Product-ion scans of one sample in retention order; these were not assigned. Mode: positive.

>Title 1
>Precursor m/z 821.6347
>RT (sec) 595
x=181.009 y=67; x=236.235 y=58; x=290.138 y=65
x=437.192 y=60; x=471.377 y=85; x=608.717 y=62
x=621.462 y=100; x=629.770 y=62; x=767.451 y=65
x=781.125 y=65; x=817.646 y=75; x=818.864 y=63
x=819.329 y=59; x=819.506 y=80; x=819.572 y=64
x=819.636 y=63
END

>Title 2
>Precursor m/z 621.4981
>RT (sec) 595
x=143.081 y=54; x=149.131 y=51; x=172.966 y=47
x=204.102 y=48; x=264.184 y=41; x=292.294 y=40
x=307.179 y=42; x=335.227 y=41; x=342.754 y=40
x=420.876 y=50; x=434.711 y=53; x=451.760 y=52
x=490.415 y=41; x=547.970 y=44; x=553.298 y=49
x=574.872 y=53; x=581.498 y=48; x=606.455 y=43
x=618.523 y=62; x=619.314 y=58; x=619.435 y=100
x=619.520 y=61
END

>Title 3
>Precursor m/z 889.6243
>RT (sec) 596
x=133.086 y=5; x=158.961 y=8; x=226.950 y=6
x=264.918 y=7; x=275.145 y=5; x=350.897 y=5
x=430.928 y=5; x=511.228 y=5; x=520.222 y=5
x=535.499 y=6; x=622.455 y=5; x=706.464 y=4
x=738.334 y=5; x=744.740 y=5; x=821.591 y=100
x=822.595 y=51; x=823.599 y=13; x=824.602 y=6
x=837.759 y=5; x=872.756 y=5; x=885.518 y=4
x=887.574 y=5
END

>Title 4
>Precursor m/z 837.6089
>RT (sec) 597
x=148.927 y=21; x=218.122 y=24; x=226.950 y=100
x=284.262 y=23; x=305.176 y=26; x=313.155 y=25
x=362.927 y=44; x=430.908 y=22; x=466.531 y=22
x=467.530 y=24; x=492.166 y=22; x=502.740 y=22
x=507.293 y=22; x=556.824 y=22; x=566.889 y=34
x=649.522 y=26; x=663.977 y=24; x=703.468 y=28
x=776.249 y=24; x=786.753 y=24; x=799.786 y=22
x=835.462 y=27
END

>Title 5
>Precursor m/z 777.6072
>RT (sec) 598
x=133.087 y=56; x=226.950 y=68; x=282.246 y=48
x=284.289 y=45; x=288.922 y=51; x=294.156 y=62
x=382.073 y=47; x=435.288 y=46; x=458.389 y=42
x=522.597 y=43; x=607.639 y=47; x=730.967 y=48
x=750.053 y=48; x=757.500 y=45; x=763.434 y=57
x=766.594 y=45; x=773.464 y=45; x=773.519 y=43
x=774.873 y=81; x=775.380 y=65; x=775.465 y=100
x=775.609 y=85
END

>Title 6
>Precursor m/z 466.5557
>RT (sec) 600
x=120.994 y=75; x=130.071 y=82; x=138.053 y=75
x=160.829 y=80; x=188.107 y=70; x=200.823 y=67
x=214.245 y=79; x=232.127 y=66; x=232.995 y=85
x=242.275 y=64; x=243.190 y=62; x=288.179 y=100
x=345.912 y=62; x=394.193 y=82; x=422.025 y=82
x=427.744 y=74; x=428.979 y=82; x=449.429 y=69
x=452.383 y=69; x=454.939 y=66; x=464.394 y=89
x=464.492 y=62
END

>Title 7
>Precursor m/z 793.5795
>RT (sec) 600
x=141.157 y=38; x=207.110 y=33; x=226.948 y=59
x=252.872 y=33; x=314.221 y=32; x=367.311 y=30
x=423.363 y=42; x=448.156 y=38; x=482.554 y=30
x=488.668 y=38; x=497.319 y=67; x=498.300 y=51
x=507.344 y=35; x=524.823 y=32; x=537.291 y=60
x=544.751 y=34; x=593.116 y=39; x=600.555 y=30
x=629.482 y=36; x=661.330 y=30; x=735.283 y=37
x=791.533 y=100
END

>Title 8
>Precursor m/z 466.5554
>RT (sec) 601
x=130.841 y=67; x=134.096 y=84; x=137.107 y=57
x=185.200 y=76; x=185.891 y=58; x=200.960 y=100
x=214.251 y=58; x=240.259 y=57; x=242.185 y=70
x=242.282 y=64; x=291.009 y=57; x=327.683 y=69
x=329.238 y=70; x=337.794 y=73; x=363.934 y=63
x=378.153 y=60; x=431.420 y=57; x=437.746 y=54
x=440.757 y=90; x=448.298 y=58; x=459.215 y=58
x=464.781 y=78
END

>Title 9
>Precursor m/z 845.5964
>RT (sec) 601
x=226.949 y=5; x=536.271 y=7; x=777.565 y=100
x=778.569 y=51; x=779.313 y=5; x=779.570 y=17
END

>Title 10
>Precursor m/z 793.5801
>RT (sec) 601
x=156.136 y=21; x=178.116 y=19; x=201.070 y=21
x=226.948 y=31; x=252.862 y=16; x=258.271 y=17
x=302.201 y=17; x=320.859 y=19; x=320.902 y=18
x=403.205 y=16; x=403.237 y=20; x=413.272 y=18
x=423.231 y=21; x=440.874 y=18; x=490.335 y=17
x=535.291 y=25; x=536.329 y=17; x=633.547 y=21
x=662.403 y=18; x=790.443 y=17; x=790.621 y=20
x=791.529 y=100
END

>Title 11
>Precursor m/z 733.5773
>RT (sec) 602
x=153.092 y=61; x=226.947 y=67; x=229.230 y=47
x=284.853 y=58; x=301.137 y=48; x=341.263 y=51
x=359.245 y=53; x=413.265 y=80; x=430.915 y=56
x=446.168 y=57; x=459.364 y=72; x=487.484 y=55
x=502.200 y=49; x=522.586 y=55; x=536.481 y=47
x=556.515 y=61; x=566.911 y=54; x=591.448 y=51
x=653.368 y=47; x=730.571 y=100; x=731.470 y=54
x=731.543 y=82
END

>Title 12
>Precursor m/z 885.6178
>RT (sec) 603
x=226.951 y=4; x=301.141 y=6; x=413.263 y=38
x=414.267 y=17; x=430.236 y=4; x=494.562 y=44
x=495.295 y=100; x=495.377 y=5; x=495.564 y=25
x=496.301 y=33; x=497.302 y=12; x=821.591 y=9
x=882.592 y=7
END

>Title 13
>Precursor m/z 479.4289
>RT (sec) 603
x=107.048 y=13; x=160.988 y=12; x=226.948 y=10
x=256.291 y=12; x=279.204 y=11; x=281.066 y=12
x=336.251 y=12; x=364.895 y=14; x=365.184 y=12
x=369.192 y=12; x=403.185 y=11; x=408.361 y=11
x=412.982 y=12; x=413.262 y=100; x=414.264 y=34
x=416.457 y=10; x=444.305 y=11; x=444.815 y=13
x=451.971 y=10; x=477.316 y=19; x=477.467 y=13
x=477.511 y=12
END

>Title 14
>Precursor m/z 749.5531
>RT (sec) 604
x=200.944 y=13; x=227.117 y=12; x=245.059 y=14
x=292.254 y=13; x=338.163 y=13; x=362.933 y=22
x=413.257 y=100; x=413.306 y=24; x=414.226 y=17
x=430.898 y=14; x=479.414 y=14; x=572.524 y=21
x=589.456 y=14; x=589.486 y=20; x=647.814 y=13
x=674.781 y=13; x=679.364 y=13; x=702.439 y=13
x=709.380 y=31; x=733.464 y=14; x=745.452 y=12
x=746.536 y=15
END

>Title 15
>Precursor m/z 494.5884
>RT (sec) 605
x=109.028 y=46; x=113.051 y=36; x=167.037 y=32
x=184.067 y=30; x=190.127 y=32; x=226.949 y=48
x=232.734 y=51; x=237.188 y=35; x=242.282 y=51
x=264.101 y=32; x=274.813 y=32; x=280.801 y=51
x=318.785 y=32; x=322.846 y=32; x=328.896 y=32
x=424.901 y=33; x=425.386 y=49; x=435.821 y=30
x=448.376 y=31; x=466.728 y=32; x=492.476 y=32
x=492.549 y=100
END

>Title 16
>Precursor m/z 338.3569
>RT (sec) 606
x=95.086 y=14; x=111.083 y=17; x=121.099 y=17
x=127.110 y=15; x=142.120 y=16; x=143.127 y=15
x=165.163 y=16; x=181.152 y=19; x=183.175 y=16
x=187.120 y=15; x=191.194 y=18; x=195.194 y=15
x=241.282 y=14; x=267.114 y=15; x=282.275 y=15
x=301.137 y=21; x=303.302 y=23; x=304.292 y=15
x=318.210 y=22; x=321.314 y=100; x=322.281 y=16
x=336.242 y=16
END

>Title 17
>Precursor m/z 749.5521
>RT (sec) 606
x=133.089 y=19; x=141.065 y=15; x=158.959 y=16
x=234.245 y=24; x=301.139 y=23; x=307.892 y=15
x=327.101 y=16; x=335.170 y=17; x=337.174 y=15
x=357.239 y=15; x=406.218 y=18; x=410.856 y=14
x=413.264 y=100; x=414.268 y=49; x=444.801 y=15
x=709.384 y=18; x=710.395 y=41; x=711.385 y=40
x=712.391 y=15; x=736.564 y=15; x=747.534 y=21
x=747.734 y=15
END

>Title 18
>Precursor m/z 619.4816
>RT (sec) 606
x=105.070 y=48; x=181.117 y=50; x=280.891 y=48
x=293.239 y=58; x=353.255 y=48; x=366.900 y=51
x=386.381 y=50; x=422.291 y=57; x=450.363 y=48
x=451.428 y=56; x=487.410 y=58; x=502.077 y=60
x=533.417 y=53; x=556.174 y=60; x=582.919 y=49
x=585.888 y=54; x=593.301 y=51; x=616.546 y=88
x=617.427 y=100; x=617.497 y=68; x=617.538 y=68
x=617.699 y=61
END

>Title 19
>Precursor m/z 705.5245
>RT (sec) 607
x=158.963 y=48; x=221.096 y=19; x=226.951 y=100
x=294.948 y=26; x=306.922 y=19; x=325.279 y=20
x=326.195 y=20; x=362.923 y=37; x=395.369 y=19
x=431.916 y=20; x=444.864 y=20; x=563.427 y=21
x=567.563 y=22; x=572.734 y=19; x=574.314 y=25
x=576.976 y=19; x=617.368 y=19; x=642.549 y=23
x=701.546 y=19; x=701.620 y=23; x=702.961 y=19
x=703.347 y=23
END

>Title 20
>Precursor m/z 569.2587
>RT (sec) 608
x=158.962 y=74; x=163.145 y=40; x=201.074 y=41
x=226.954 y=62; x=277.751 y=43; x=336.239 y=38
x=358.700 y=43; x=362.929 y=64; x=444.772 y=42
x=461.235 y=48; x=463.029 y=41; x=469.243 y=43
x=470.207 y=46; x=471.228 y=39; x=481.183 y=57
x=495.191 y=52; x=497.255 y=39; x=533.482 y=40
x=542.245 y=50; x=544.233 y=39; x=566.489 y=43
x=567.466 y=100
END

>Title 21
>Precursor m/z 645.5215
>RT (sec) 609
x=162.094 y=71; x=226.950 y=74; x=252.143 y=66
x=295.257 y=69; x=301.210 y=78; x=305.164 y=69
x=322.267 y=69; x=348.108 y=81; x=371.290 y=75
x=498.801 y=71; x=522.434 y=68; x=550.968 y=79
x=567.872 y=74; x=587.436 y=78; x=587.880 y=72
x=590.895 y=88; x=604.999 y=68; x=621.128 y=75
x=640.861 y=78; x=642.520 y=68; x=643.474 y=69
x=643.532 y=100
END

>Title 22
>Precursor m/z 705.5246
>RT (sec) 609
x=158.963 y=44; x=159.963 y=23; x=169.132 y=30
x=201.956 y=26; x=204.066 y=23; x=226.950 y=100
x=296.935 y=24; x=297.244 y=23; x=347.774 y=24
x=385.744 y=26; x=388.470 y=29; x=391.075 y=28
x=430.913 y=77; x=431.918 y=23; x=479.365 y=23
x=499.895 y=23; x=566.962 y=23; x=567.289 y=24
x=703.402 y=24; x=703.496 y=25; x=703.545 y=49
x=703.674 y=29
END

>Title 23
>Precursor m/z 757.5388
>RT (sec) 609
x=122.100 y=6; x=150.990 y=6; x=226.947 y=10
x=301.141 y=8; x=345.244 y=6; x=357.879 y=7
x=447.037 y=6; x=522.604 y=10; x=624.832 y=7
x=661.526 y=7; x=689.518 y=100; x=690.519 y=25
x=691.527 y=9; x=713.386 y=8; x=714.016 y=7
x=724.966 y=7; x=753.464 y=9; x=753.502 y=9
x=754.493 y=20; x=754.614 y=9; x=755.511 y=8
x=755.585 y=7
END

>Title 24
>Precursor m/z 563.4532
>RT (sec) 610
x=55.017 y=13; x=158.965 y=21; x=165.105 y=25
x=220.936 y=13; x=226.954 y=26; x=227.046 y=14
x=235.175 y=13; x=279.190 y=13; x=307.191 y=14
x=307.219 y=13; x=308.341 y=13; x=362.927 y=33
x=390.677 y=14; x=424.896 y=21; x=438.314 y=14
x=494.697 y=16; x=498.245 y=14; x=499.431 y=15
x=501.440 y=14; x=560.501 y=100; x=561.406 y=23
x=561.505 y=65
END

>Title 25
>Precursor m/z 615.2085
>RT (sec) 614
x=461.233 y=5; x=525.127 y=5; x=585.187 y=7
x=587.179 y=6; x=613.183 y=100; x=613.514 y=4
END

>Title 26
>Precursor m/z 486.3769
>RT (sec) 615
x=151.124 y=55; x=166.048 y=56; x=175.143 y=56
x=212.052 y=51; x=219.103 y=59; x=223.098 y=60
x=226.945 y=53; x=242.130 y=67; x=282.277 y=57
x=339.198 y=51; x=399.988 y=53; x=414.382 y=61
x=416.406 y=68; x=419.425 y=53; x=426.807 y=53
x=428.375 y=55; x=443.324 y=57; x=467.776 y=53
x=468.269 y=51; x=484.410 y=75; x=484.507 y=100
x=484.544 y=63
END

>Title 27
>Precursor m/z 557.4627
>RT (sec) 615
x=210.140 y=86; x=242.171 y=96; x=257.192 y=80
x=264.204 y=77; x=274.177 y=82; x=277.273 y=98
x=288.920 y=77; x=303.272 y=95; x=352.895 y=75
x=362.923 y=100; x=375.227 y=91; x=397.826 y=79
x=420.804 y=75; x=451.707 y=84; x=466.844 y=82
x=472.032 y=77; x=495.415 y=87; x=545.366 y=82
x=554.842 y=80; x=555.358 y=98; x=555.398 y=98
x=555.476 y=91
END

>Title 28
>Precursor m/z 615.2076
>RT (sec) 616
x=95.082 y=9; x=252.904 y=10; x=461.236 y=9
x=490.222 y=10; x=505.257 y=16; x=519.232 y=11
x=525.123 y=15; x=527.121 y=13; x=528.136 y=10
x=533.248 y=13; x=534.270 y=25; x=541.144 y=10
x=584.138 y=9; x=585.185 y=29; x=587.141 y=14
x=587.185 y=22; x=588.195 y=18; x=600.144 y=9
x=611.927 y=13; x=613.177 y=100; x=613.445 y=14
x=613.564 y=10
END

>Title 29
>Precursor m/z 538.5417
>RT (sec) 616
x=95.086 y=8; x=179.148 y=8; x=184.886 y=8
x=199.126 y=12; x=200.130 y=10; x=236.234 y=11
x=252.271 y=17; x=264.267 y=81; x=265.269 y=44
x=266.271 y=10; x=267.081 y=8; x=282.276 y=20
x=319.162 y=11; x=502.501 y=23; x=503.507 y=12
x=520.508 y=100; x=521.512 y=44; x=535.517 y=13
x=536.364 y=11; x=536.467 y=10; x=536.608 y=27
x=538.534 y=10
END

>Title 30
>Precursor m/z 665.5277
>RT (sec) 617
x=109.099 y=29; x=158.962 y=69; x=175.114 y=30
x=226.950 y=100; x=390.209 y=31; x=395.071 y=30
x=408.249 y=28; x=430.914 y=68; x=443.445 y=30
x=471.132 y=30; x=492.251 y=28; x=533.446 y=34
x=552.490 y=28; x=592.418 y=33; x=601.458 y=45
x=608.762 y=31; x=661.590 y=29; x=662.481 y=29
x=662.495 y=51; x=663.456 y=50; x=663.500 y=63
x=663.914 y=28
END

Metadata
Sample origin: Cyanobacteria
Acquired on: maXis
Preparation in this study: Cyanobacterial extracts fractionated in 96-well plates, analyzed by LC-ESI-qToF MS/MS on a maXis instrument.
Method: LC-ESI-qToF MS/MS, maXis
Title: Cyanobacteria
